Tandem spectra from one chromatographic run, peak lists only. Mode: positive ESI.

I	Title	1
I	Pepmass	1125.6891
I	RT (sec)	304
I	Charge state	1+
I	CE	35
m/e       I(rel)
-------------------
995.679   61
996.703   42
1066.590  999
1067.628  643
1106.642  216
1107.712  167
END

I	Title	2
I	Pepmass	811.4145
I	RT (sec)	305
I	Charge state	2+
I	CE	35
m/e       I(rel)
-------------------
665.896   69
680.097   470
681.082   61
722.621   107
736.613   999
737.472   106
788.086   157
793.121   61
1164.544  151
1165.585  92
END

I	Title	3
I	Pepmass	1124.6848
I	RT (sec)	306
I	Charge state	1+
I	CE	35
m/e       I(rel)
-------------------
994.624   67
995.597   74
1038.650  43
1065.664  903
1066.624  999
1105.774  225
1106.683  222
END

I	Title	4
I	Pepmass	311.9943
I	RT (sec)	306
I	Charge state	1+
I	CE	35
m/e       I(rel)
-------------------
176.993   54
204.105   185
205.974   90
211.144   66
246.088   588
247.094   166
248.088   299
269.893   548
283.240   144
284.003   999
END

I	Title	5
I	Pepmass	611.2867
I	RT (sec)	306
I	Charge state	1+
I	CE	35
m/e       I(rel)
-------------------
195.126   126
366.266   111
397.323   432
398.319   913
399.269   135
437.200   136
448.231   442
449.230   999
450.212   168
578.260   305
END

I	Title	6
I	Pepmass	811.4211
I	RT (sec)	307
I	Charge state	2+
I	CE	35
m/e       I(rel)
-------------------
666.176   144
680.242   501
680.960   169
722.948   228
736.793   999
737.584   352
788.542   273
1164.573  107
1165.552  208
1222.588  116
END

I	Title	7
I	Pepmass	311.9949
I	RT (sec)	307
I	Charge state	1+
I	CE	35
m/e       I(rel)
-------------------
177.116   59
203.942   198
206.039   88
211.122   60
246.121   558
247.111   138
248.077   290
269.996   595
283.014   133
284.005   999
END

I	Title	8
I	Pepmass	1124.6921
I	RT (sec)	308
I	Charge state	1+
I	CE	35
m/e       I(rel)
-------------------
994.578   73
995.583   75
1065.630  914
1066.575  999
1095.733  44
1105.685  212
1106.649  264
END

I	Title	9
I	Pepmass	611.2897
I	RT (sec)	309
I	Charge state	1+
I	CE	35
m/e       I(rel)
-------------------
195.152   130
366.238   114
397.306   427
398.310   889
399.263   135
437.180   119
448.210   434
449.224   999
450.175   171
578.262   279
END

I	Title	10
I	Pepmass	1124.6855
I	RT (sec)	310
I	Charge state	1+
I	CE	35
m/e       I(rel)
-------------------
994.602   57
995.633   74
1065.666  640
1066.596  999
1105.645  129
1106.643  286
END

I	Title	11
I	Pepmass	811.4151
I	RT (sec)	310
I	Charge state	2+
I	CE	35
m/e       I(rel)
-------------------
680.104   889
680.951   139
722.609   225
736.328   852
737.025   999
787.818   177
788.428   179
1164.543  247
1165.541  199
1221.575  135
END

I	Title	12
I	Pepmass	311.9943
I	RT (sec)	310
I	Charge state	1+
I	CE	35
m/e       I(rel)
-------------------
204.030   205
205.975   91
210.137   50
245.994   581
247.077   153
248.065   318
249.138   55
269.935   545
283.095   116
284.002   999
END

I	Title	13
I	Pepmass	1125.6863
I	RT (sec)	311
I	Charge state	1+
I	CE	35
m/e       I(rel)
-------------------
995.652   59
996.641   55
1066.596  999
1067.632  765
1106.651  231
1107.718  199
END

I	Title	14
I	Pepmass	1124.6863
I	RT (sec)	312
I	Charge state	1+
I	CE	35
m/e       I(rel)
-------------------
994.526   80
995.563   69
1065.663  999
1066.600  999
1105.687  207
1106.659  273
END

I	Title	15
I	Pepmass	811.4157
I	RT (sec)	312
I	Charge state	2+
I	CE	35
m/e       I(rel)
-------------------
666.230   135
679.920   282
680.656   332
722.857   157
736.712   999
737.417   237
788.270   202
793.497   127
1164.579  133
1165.590  171
END

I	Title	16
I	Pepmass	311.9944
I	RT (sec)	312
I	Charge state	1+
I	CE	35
m/e       I(rel)
-------------------
203.927   213
206.024   75
211.138   53
246.086   556
247.070   130
248.044   278
269.268   57
269.927   550
282.904   100
283.950   999
END

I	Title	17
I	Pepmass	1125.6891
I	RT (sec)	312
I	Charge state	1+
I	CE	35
m/e       I(rel)
-------------------
995.760   85
996.619   45
1038.617  44
1039.695  45
1066.056  262
1066.691  999
1067.648  933
1097.745  42
1106.666  268
1107.663  244
END

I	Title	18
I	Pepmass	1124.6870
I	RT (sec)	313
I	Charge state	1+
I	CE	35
m/e       I(rel)
-------------------
994.583   42
995.630   83
1065.642  623
1066.645  999
1096.722  41
1105.651  119
1106.617  215
END

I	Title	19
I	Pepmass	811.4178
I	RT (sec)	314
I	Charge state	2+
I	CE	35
m/e       I(rel)
-------------------
666.139   157
680.174   635
680.963   160
722.756   132
736.369   547
736.973   999
788.114   215
1164.524  152
1165.568  183
1222.554  101
END

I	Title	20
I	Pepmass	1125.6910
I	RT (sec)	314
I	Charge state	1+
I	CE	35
m/e       I(rel)
-------------------
995.598   57
996.589   70
1066.598  780
1067.664  999
1106.603  158
1107.634  298
END

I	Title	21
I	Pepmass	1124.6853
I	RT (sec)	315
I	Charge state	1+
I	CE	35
m/e       I(rel)
-------------------
994.535   76
995.700   55
1037.590  40
1065.686  999
1066.633  865
1105.632  211
1106.601  218
END

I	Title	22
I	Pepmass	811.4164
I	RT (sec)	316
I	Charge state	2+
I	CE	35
m/e       I(rel)
-------------------
666.120   112
680.133   422
680.999   93
722.676   118
736.627   999
737.510   137
787.883   101
788.618   135
1164.549  150
1165.618  92
END

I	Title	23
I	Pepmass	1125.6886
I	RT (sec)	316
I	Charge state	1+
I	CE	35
m/e       I(rel)
-------------------
995.701   73
1065.996  157
1066.672  999
1067.635  526
1106.638  259
1107.659  146
END

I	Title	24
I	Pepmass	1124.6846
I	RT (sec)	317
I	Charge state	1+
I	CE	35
m/e       I(rel)
-------------------
994.544   60
995.550   70
1038.759  40
1065.627  819
1066.605  999
1096.764  45
1105.761  224
1106.703  220
END

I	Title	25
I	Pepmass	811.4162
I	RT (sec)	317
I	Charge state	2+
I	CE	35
m/e       I(rel)
-------------------
666.277   137
679.805   76
680.482   570
723.091   152
736.744   999
737.503   245
788.519   201
793.713   98
1165.558  210
1222.507  75
END

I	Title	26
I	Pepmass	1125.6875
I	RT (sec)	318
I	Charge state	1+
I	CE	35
m/e       I(rel)
-------------------
995.630   79
996.616   68
1039.595  40
1066.046  155
1066.706  935
1067.660  999
1097.618  40
1106.617  218
1107.635  267
END

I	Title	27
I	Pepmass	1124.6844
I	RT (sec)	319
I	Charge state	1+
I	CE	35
m/e       I(rel)
-------------------
994.561   42
995.713   73
1065.640  486
1066.598  999
1105.800  136
1106.699  245
END

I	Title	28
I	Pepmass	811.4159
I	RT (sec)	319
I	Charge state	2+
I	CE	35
m/e       I(rel)
-------------------
666.118   130
679.757   177
680.492   291
722.656   109
736.636   999
737.452   207
788.226   164
793.723   87
1164.549  159
1165.519  128
END

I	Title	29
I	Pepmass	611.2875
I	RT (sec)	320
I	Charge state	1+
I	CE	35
m/e       I(rel)
-------------------
195.149   125
366.324   109
397.280   386
398.306   860
399.289   138
437.207   130
448.242   397
449.247   999
450.197   175
578.263   300
END

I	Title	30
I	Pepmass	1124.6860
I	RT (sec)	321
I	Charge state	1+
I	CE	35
m/e       I(rel)
-------------------
994.575   65
995.600   66
1038.680  44
1065.686  850
1066.663  999
1105.684  189
1106.664  256
END

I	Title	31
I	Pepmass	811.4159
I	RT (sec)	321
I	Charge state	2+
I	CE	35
m/e       I(rel)
-------------------
665.925   86
679.813   228
680.480   278
722.685   130
736.638   999
737.457   194
787.915   108
788.562   132
1164.508  139
1165.548  125
END

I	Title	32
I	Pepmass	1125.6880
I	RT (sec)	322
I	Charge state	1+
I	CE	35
m/e       I(rel)
-------------------
995.652   59
996.587   71
1039.588  47
1066.606  979
1067.647  999
1106.604  212
1107.621  262
END

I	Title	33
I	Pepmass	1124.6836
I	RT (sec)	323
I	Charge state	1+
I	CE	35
m/e       I(rel)
-------------------
994.612   59
995.694   88
1065.628  850
1066.633  999
1105.656  199
1106.665  281
END

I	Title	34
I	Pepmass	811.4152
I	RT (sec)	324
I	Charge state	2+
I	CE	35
m/e       I(rel)
-------------------
666.273   153
680.097   539
680.864   142
722.832   127
736.716   999
737.439   339
788.258   187
1065.423  92
1066.399  91
1165.522  125
END

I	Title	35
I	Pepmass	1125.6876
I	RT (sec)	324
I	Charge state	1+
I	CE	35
m/e       I(rel)
-------------------
995.623   78
996.584   61
1039.624  41
1066.577  999
1067.641  835
1106.603  202
1107.749  271
END

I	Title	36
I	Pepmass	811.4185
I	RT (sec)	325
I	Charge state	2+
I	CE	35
m/e       I(rel)
-------------------
666.147   162
680.112   637
680.971   152
722.715   138
736.295   546
737.021   999
787.852   97
788.546   227
1164.490  158
1165.547  178
END

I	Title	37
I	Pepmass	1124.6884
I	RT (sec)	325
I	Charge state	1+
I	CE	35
m/e       I(rel)
-------------------
994.652   64
995.701   67
1065.589  835
1066.631  999
1105.617  178
1106.643  242
END

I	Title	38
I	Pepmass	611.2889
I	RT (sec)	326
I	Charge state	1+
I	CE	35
m/e       I(rel)
-------------------
366.219   119
397.205   373
398.209   759
399.255   228
437.256   128
448.234   343
449.255   999
450.323   390
578.230   224
579.210   137
END

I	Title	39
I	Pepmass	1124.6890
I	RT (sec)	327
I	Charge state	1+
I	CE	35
m/e       I(rel)
-------------------
994.605   70
995.584   78
1065.713  939
1066.625  999
1105.660  200
1106.631  247
END

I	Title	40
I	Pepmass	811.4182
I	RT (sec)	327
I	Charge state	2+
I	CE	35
m/e       I(rel)
-------------------
666.504   77
680.106   469
681.002   91
722.651   126
736.595   999
737.459   113
787.793   92
788.545   119
1164.513  157
1165.553  95
END

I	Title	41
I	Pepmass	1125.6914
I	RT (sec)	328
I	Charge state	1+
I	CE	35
m/e       I(rel)
-------------------
995.663   71
996.688   61
1039.657  50
1065.868  105
1066.615  956
1067.624  999
1097.667  40
1106.662  231
1107.656  282
END

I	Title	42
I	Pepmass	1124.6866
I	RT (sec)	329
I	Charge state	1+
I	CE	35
m/e       I(rel)
-------------------
994.564   73
995.688   70
1065.676  913
1066.651  999
1096.568  42
1105.627  199
1106.600  231
END

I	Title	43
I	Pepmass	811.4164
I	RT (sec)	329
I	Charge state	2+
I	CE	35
m/e       I(rel)
-------------------
666.072   98
680.158   537
680.940   140
722.717   159
736.680   999
737.488   316
788.263   177
793.612   81
1164.549  116
1165.488  145
END

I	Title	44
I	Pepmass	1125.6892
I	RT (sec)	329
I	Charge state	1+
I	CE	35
m/e       I(rel)
-------------------
995.826   40
996.720   58
1066.601  542
1067.621  999
1097.778  48
1106.737  95
1107.697  266
END

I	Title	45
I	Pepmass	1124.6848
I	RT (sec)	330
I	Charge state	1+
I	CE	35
m/e       I(rel)
-------------------
994.592   76
995.681   62
1065.700  953
1066.629  999
1105.694  191
1106.680  266
END

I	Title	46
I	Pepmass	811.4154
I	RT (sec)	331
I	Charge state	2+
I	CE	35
m/e       I(rel)
-------------------
666.082   115
680.066   441
680.898   87
723.107   74
736.583   999
737.332   206
788.194   167
793.209   66
1164.563  128
1165.616  134
END

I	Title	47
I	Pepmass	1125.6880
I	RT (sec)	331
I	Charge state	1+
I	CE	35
m/e       I(rel)
-------------------
995.607   70
996.604   61
1066.566  999
1067.607  976
1106.634  233
1107.686  260
END

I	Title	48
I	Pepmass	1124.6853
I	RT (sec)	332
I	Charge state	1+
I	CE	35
m/e       I(rel)
-------------------
994.566   74
995.693   68
1065.657  999
1066.619  895
1105.639  251
1106.644  221
END

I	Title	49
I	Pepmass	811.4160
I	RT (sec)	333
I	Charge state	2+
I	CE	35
m/e       I(rel)
-------------------
680.095   516
681.061   71
722.718   162
736.582   999
737.444   178
787.897   92
788.563   132
1065.455  76
1164.542  151
1165.591  119
END

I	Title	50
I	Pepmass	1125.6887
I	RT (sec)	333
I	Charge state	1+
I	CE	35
m/e       I(rel)
-------------------
995.632   57
1066.625  999
1067.622  554
1106.642  229
1107.660  148
END

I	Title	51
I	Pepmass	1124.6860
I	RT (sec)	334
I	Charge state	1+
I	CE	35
m/e       I(rel)
-------------------
994.596   75
995.641   57
1065.675  999
1066.634  775
1105.645  220
1106.634  199
END

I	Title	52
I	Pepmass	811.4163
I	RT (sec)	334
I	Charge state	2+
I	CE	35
m/e       I(rel)
-------------------
666.086   217
680.056   741
681.013   123
722.659   175
736.407   733
737.090   999
788.131   308
1065.500  116
1164.525  255
1165.554  164
END

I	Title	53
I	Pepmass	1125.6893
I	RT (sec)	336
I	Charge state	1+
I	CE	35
m/e       I(rel)
-------------------
995.633   55
996.646   88
1065.936  88
1066.847  639
1067.677  999
1097.658  44
1106.672  105
1107.605  309
END

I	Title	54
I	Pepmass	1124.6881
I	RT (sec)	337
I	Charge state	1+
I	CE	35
m/e       I(rel)
-------------------
994.667   62
995.642   61
1065.620  862
1066.601  999
1105.684  187
1106.637  241
END

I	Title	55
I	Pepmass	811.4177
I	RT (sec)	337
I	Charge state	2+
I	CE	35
m/e       I(rel)
-------------------
666.036   135
680.114   657
680.996   155
722.720   216
736.331   678
737.006   999
788.224   250
794.121   105
1164.585  212
1165.618  163
END

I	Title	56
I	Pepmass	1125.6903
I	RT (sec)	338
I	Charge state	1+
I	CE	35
m/e       I(rel)
-------------------
996.705   78
1039.672  43
1066.539  543
1067.591  999
1106.606  105
1107.652  254
END

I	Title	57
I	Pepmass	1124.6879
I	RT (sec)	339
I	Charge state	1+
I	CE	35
m/e       I(rel)
-------------------
994.510   72
995.575   58
1038.645  44
1065.662  977
1066.638  999
1105.693  239
1106.631  259
END

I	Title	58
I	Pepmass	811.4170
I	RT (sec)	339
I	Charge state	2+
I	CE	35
m/e       I(rel)
-------------------
665.833   71
666.440   78
680.119   461
680.983   116
723.054   115
736.663   999
737.451   190
788.162   178
1164.591  134
1165.631  126
END

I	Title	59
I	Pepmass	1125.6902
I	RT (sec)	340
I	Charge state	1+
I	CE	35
m/e       I(rel)
-------------------
995.636   84
996.625   61
1065.863  102
1066.625  903
1067.623  999
1097.670  41
1106.644  213
1107.768  284
END

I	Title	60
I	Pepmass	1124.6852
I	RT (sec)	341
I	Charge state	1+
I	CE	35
m/e       I(rel)
-------------------
994.534   51
995.569   72
1038.728  43
1065.637  620
1066.616  999
1105.657  143
1106.625  269
END

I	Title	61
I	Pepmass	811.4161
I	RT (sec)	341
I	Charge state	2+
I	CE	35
m/e       I(rel)
-------------------
666.139   128
680.072   449
680.996   75
722.616   95
736.631   999
737.475   183
788.628   86
793.634   77
1164.552  132
1165.579  112
END

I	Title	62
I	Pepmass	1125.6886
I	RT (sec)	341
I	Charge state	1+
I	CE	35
m/e       I(rel)
-------------------
995.624   59
1066.612  999
1067.629  545
1106.637  210
1107.653  142
END

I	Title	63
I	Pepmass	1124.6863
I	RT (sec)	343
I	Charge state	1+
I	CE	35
m/e       I(rel)
-------------------
995.545   77
1038.602  40
1065.797  629
1066.690  999
1105.857  151
1106.671  249
END

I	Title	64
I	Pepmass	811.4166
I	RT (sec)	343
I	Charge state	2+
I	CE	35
m/e       I(rel)
-------------------
666.119   137
680.201   449
680.998   108
722.778   163
736.699   999
737.567   259
788.188   160
793.676   105
1164.514  108
1165.525  150
END

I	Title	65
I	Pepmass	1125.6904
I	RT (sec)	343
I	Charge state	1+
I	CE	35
m/e       I(rel)
-------------------
995.649   83
996.657   48
1065.871  115
1066.646  999
1067.625  735
1106.645  258
1107.643  199
END

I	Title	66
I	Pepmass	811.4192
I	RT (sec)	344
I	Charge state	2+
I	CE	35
m/e       I(rel)
-------------------
666.540   120
680.138   626
680.920   212
722.720   181
736.435   788
737.070   999
788.419   306
1164.574  153
1165.601  204
1222.599  96
END

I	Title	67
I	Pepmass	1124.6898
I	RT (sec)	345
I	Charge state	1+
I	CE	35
m/e       I(rel)
-------------------
995.702   60
1065.590  388
1066.600  999
1105.808  118
1106.703  198
END

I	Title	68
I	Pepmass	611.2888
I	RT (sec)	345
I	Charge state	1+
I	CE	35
m/e       I(rel)
-------------------
195.120   113
397.264   388
398.292   892
399.302   310
437.148   124
448.169   354
449.196   999
450.228   313
578.266   264
579.291   156
END

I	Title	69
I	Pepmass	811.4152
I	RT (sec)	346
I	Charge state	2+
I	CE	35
m/e       I(rel)
-------------------
666.164   153
679.885   288
680.526   470
722.834   167
736.486   503
737.094   999
788.186   194
1066.474  111
1164.508  143
1165.588  201
END

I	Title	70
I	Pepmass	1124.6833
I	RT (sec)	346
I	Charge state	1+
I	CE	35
m/e       I(rel)
-------------------
994.529   47
995.591   71
1065.661  567
1066.629  999
1105.708  149
1106.651  248
END

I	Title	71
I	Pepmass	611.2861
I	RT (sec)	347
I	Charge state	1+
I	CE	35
m/e       I(rel)
-------------------
195.066   128
366.240   115
397.308   386
398.309   856
399.267   158
437.179   119
448.202   423
449.198   999
450.184   167
578.267   284
END

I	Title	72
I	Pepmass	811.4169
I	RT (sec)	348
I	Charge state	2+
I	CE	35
m/e       I(rel)
-------------------
666.424   173
680.361   578
722.972   138
736.732   999
737.487   311
788.203   149
793.710   95
1066.621  83
1164.539  104
1165.609  204
END

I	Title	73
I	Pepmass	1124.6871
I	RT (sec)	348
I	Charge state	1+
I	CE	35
m/e       I(rel)
-------------------
994.574   74
995.707   72
1065.667  960
1066.642  999
1105.609  216
1106.617  255
END

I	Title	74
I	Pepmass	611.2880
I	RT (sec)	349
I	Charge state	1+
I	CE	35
m/e       I(rel)
-------------------
195.044   132
366.205   107
397.271   368
398.280   888
399.238   172
437.192   154
448.212   432
449.183   999
450.183   212
578.228   288
END

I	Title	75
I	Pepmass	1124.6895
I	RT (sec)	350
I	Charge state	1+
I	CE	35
m/e       I(rel)
-------------------
994.594   80
995.630   67
1065.655  999
1066.638  875
1105.679  217
1106.652  220
END

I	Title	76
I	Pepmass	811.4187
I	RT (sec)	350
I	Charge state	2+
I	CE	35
m/e       I(rel)
-------------------
666.075   113
679.821   247
680.476   255
722.636   131
736.605   999
737.529   105
788.101   178
793.160   75
1164.524  147
1165.548  94
END

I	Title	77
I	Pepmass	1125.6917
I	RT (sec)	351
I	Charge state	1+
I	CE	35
m/e       I(rel)
-------------------
995.586   63
996.594   51
1066.622  999
1067.641  727
1106.634  231
1107.653  192
END

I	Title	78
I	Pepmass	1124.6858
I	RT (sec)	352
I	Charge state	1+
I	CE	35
m/e       I(rel)
-------------------
994.635   66
995.689   65
1038.693  41
1065.687  999
1066.621  898
1105.679  232
1106.682  233
END

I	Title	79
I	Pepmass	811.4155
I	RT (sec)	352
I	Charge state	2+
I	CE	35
m/e       I(rel)
-------------------
666.457   174
680.333   694
681.342   88
723.137   159
728.163   96
736.729   999
737.432   430
788.309   227
793.586   96
1165.538  214
END

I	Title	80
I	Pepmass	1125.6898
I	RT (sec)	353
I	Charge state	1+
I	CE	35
m/e       I(rel)
-------------------
995.593   60
1066.601  999
1067.635  476
1106.628  222
1107.653  134
END

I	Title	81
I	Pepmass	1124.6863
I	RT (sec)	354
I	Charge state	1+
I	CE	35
m/e       I(rel)
-------------------
994.565   75
995.591   81
1065.698  896
1066.635  999
1105.656  232
1106.635  256
END

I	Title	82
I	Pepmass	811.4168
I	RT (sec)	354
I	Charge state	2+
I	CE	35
m/e       I(rel)
-------------------
666.114   105
680.114   505
680.975   74
722.694   128
736.619   999
737.424   150
788.138   208
793.592   71
1164.541  170
1165.544  96
END

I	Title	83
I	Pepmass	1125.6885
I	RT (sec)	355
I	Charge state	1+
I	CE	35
m/e       I(rel)
-------------------
995.666   59
996.732   54
1066.621  754
1067.624  999
1097.706  46
1106.648  146
1107.636  271
END

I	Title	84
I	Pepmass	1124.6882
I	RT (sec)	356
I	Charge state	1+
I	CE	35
m/e       I(rel)
-------------------
994.572   65
995.575   56
1065.698  839
1066.640  999
1105.635  191
1106.639  236
END

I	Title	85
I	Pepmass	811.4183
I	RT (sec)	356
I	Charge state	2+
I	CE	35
m/e       I(rel)
-------------------
666.280   111
680.214   481
680.974   129
722.826   92
736.704   999
737.490   299
788.362   238
1164.566  115
1165.615  165
1222.552  68
END

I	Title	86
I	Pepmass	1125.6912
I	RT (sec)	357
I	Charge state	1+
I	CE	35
m/e       I(rel)
-------------------
995.643   70
1066.602  999
1067.621  612
1106.659  217
1107.650  154
END

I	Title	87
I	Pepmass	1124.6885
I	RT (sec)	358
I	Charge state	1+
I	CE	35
m/e       I(rel)
-------------------
994.557   53
995.645   77
1038.717  41
1065.628  764
1066.618  999
1096.687  46
1105.662  162
1106.612  275
END

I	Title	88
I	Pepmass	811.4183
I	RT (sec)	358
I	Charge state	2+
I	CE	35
m/e       I(rel)
-------------------
666.089   132
680.084   503
680.956   92
723.138   80
736.586   999
737.427   152
788.171   178
793.190   72
1164.531  168
1165.568  105
END

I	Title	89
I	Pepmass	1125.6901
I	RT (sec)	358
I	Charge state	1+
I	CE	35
m/e       I(rel)
-------------------
995.680   57
996.646   54
1039.675  43
1066.573  815
1067.617  999
1106.623  173
1107.665  278
END

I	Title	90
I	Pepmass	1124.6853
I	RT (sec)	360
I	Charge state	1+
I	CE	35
m/e       I(rel)
-------------------
995.714   52
1038.607  41
1065.817  579
1066.689  999
1096.713  49
1105.625  106
1106.598  281
END

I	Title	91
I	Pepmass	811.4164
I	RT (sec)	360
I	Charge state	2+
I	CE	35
m/e       I(rel)
-------------------
666.575   102
679.835   277
680.483   314
736.601   999
737.457   190
788.125   186
793.393   98
1164.548  149
1165.584  105
1221.574  82
END

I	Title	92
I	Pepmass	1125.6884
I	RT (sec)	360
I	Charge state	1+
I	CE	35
m/e       I(rel)
-------------------
995.595   66
996.541   76
1066.013  123
1066.783  874
1067.680  999
1097.620  44
1106.622  164
1107.645  300
END

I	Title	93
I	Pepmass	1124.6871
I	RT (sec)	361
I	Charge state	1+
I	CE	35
m/e       I(rel)
-------------------
994.620   80
995.609   56
1065.654  999
1066.651  808
1095.640  42
1105.663  220
1106.657  212
END

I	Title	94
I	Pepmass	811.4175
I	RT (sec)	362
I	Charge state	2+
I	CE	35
m/e       I(rel)
-------------------
666.085   153
679.902   241
680.503   360
722.694   121
736.642   999
737.497   244
788.261   181
801.950   101
1164.587  113
1165.602  125
END

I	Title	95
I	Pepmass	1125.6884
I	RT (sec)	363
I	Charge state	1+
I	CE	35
m/e       I(rel)
-------------------
995.649   76
996.567   44
1065.966  148
1066.673  999
1067.657  801
1106.616  250
1107.645  227
END

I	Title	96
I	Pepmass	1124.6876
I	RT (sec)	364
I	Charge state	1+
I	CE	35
m/e       I(rel)
-------------------
994.600   52
995.621   66
1065.636  592
1066.617  999
1105.824  173
1106.665  220
END

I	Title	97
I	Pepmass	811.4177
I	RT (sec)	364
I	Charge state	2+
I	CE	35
m/e       I(rel)
-------------------
666.128   117
679.816   190
680.451   387
722.735   181
736.697   999
737.449   254
788.254   241
793.761   77
1164.532  104
1165.580  161
END

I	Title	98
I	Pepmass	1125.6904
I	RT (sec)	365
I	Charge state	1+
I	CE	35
m/e       I(rel)
-------------------
995.650   63
996.641   74
1039.601  49
1066.050  198
1066.796  964
1067.673  999
1097.684  41
1106.665  220
1107.639  318
END

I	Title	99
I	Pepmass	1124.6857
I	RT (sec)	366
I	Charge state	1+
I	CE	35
m/e       I(rel)
-------------------
994.533   66
995.580   66
1065.640  852
1066.605  999
1095.736  43
1105.669  198
1106.626  255
END

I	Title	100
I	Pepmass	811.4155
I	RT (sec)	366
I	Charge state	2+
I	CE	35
m/e       I(rel)
-------------------
666.545   138
680.057   773
680.950   152
722.638   207
736.335   930
736.995   999
788.109   280
793.692   161
1164.546  246
1165.629  185
END

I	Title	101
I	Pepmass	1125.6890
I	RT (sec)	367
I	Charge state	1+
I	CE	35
m/e       I(rel)
-------------------
995.592   75
996.664   57
1066.022  160
1066.682  999
1067.644  942
1096.690  40
1106.613  241
1107.677  248
END

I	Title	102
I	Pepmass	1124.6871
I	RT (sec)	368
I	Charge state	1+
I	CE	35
m/e       I(rel)
-------------------
994.598   71
995.649   68
1065.666  999
1066.634  975
1105.687  212
1106.677  259
END

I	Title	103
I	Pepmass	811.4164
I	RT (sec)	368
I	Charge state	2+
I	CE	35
m/e       I(rel)
-------------------
666.188   142
679.819   242
680.484   316
722.939   96
736.615   999
737.479   190
788.166   177
793.265   90
1164.556  157
1165.624  120
END

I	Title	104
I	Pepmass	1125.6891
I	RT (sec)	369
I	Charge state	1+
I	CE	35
m/e       I(rel)
-------------------
995.603   71
996.718   63
1066.557  999
1067.626  762
1096.668  44
1106.597  227
1107.651  225
END

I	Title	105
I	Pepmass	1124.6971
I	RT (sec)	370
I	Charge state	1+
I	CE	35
m/e       I(rel)
-------------------
995.598   68
1038.683  47
1065.611  374
1066.622  999
1105.860  103
1106.700  216
END

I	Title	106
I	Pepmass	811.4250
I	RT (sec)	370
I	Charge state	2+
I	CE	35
m/e       I(rel)
-------------------
666.077   107
680.064   457
680.972   80
722.606   140
736.577   999
737.537   172
788.101   179
793.096   76
1164.582  166
1165.583  84
END

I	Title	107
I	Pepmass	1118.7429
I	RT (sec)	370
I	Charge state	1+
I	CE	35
m/e       I(rel)
-------------------
486.094   999
END

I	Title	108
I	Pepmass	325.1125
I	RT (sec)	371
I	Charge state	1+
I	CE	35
m/e       I(rel)
-------------------
127.151   80
144.975   98
163.066   161
253.044   121
258.713   163
270.960   324
288.221   198
288.919   999
307.120   87
END

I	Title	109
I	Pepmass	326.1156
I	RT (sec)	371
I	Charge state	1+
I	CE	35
m/e       I(rel)
-------------------
145.134   57
163.037   64
253.982   114
259.869   125
269.309   87
272.051   306
282.113   163
289.106   163
289.937   999
307.921   88
END

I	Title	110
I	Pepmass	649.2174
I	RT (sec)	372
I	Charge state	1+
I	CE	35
m/e       I(rel)
-------------------
324.852   999
405.268   145
609.088   158
621.671   111
631.463   365
END

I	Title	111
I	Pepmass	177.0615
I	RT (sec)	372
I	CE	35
m/e       I(rel)
-------------------
61.088    256
134.032   999
END

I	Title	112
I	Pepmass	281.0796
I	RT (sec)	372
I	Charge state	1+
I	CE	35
m/e       I(rel)
-------------------
152.136   44
217.116   999
END

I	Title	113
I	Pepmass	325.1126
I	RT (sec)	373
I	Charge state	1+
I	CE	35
m/e       I(rel)
-------------------
127.159   67
145.027   88
163.038   136
253.119   97
258.812   126
271.022   275
287.911   117
288.825   999
307.026   75
END

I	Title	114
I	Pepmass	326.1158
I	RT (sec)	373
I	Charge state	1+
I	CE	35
m/e       I(rel)
-------------------
162.980   69
164.045   80
254.166   66
260.186   60
269.186   100
272.094   286
282.102   125
289.172   137
289.943   999
308.031   91
END

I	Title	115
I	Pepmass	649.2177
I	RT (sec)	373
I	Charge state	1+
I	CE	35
m/e       I(rel)
-------------------
288.858   268
487.242   195
526.233   999
529.402   133
620.958   361
621.580   442
END

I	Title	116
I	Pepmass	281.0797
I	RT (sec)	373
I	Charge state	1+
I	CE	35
m/e       I(rel)
-------------------
152.093   52
217.087   999
END

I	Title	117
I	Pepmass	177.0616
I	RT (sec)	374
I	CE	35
m/e       I(rel)
-------------------
61.134    274
134.015   999
END

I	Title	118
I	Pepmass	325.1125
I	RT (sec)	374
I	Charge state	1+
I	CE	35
m/e       I(rel)
-------------------
127.093   80
145.061   83
162.977   152
222.939   51
253.027   110
258.891   146
271.048   317
288.236   212
288.903   999
307.051   87
END

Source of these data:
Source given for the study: Brassica oleracea var. capitata
Acquired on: LTQ-FT (Thermo Fisher Scientific)
This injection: organism: Brassica oleracea var. capitata; cultivar: Kinkei201gou; tissue: leaf
Study: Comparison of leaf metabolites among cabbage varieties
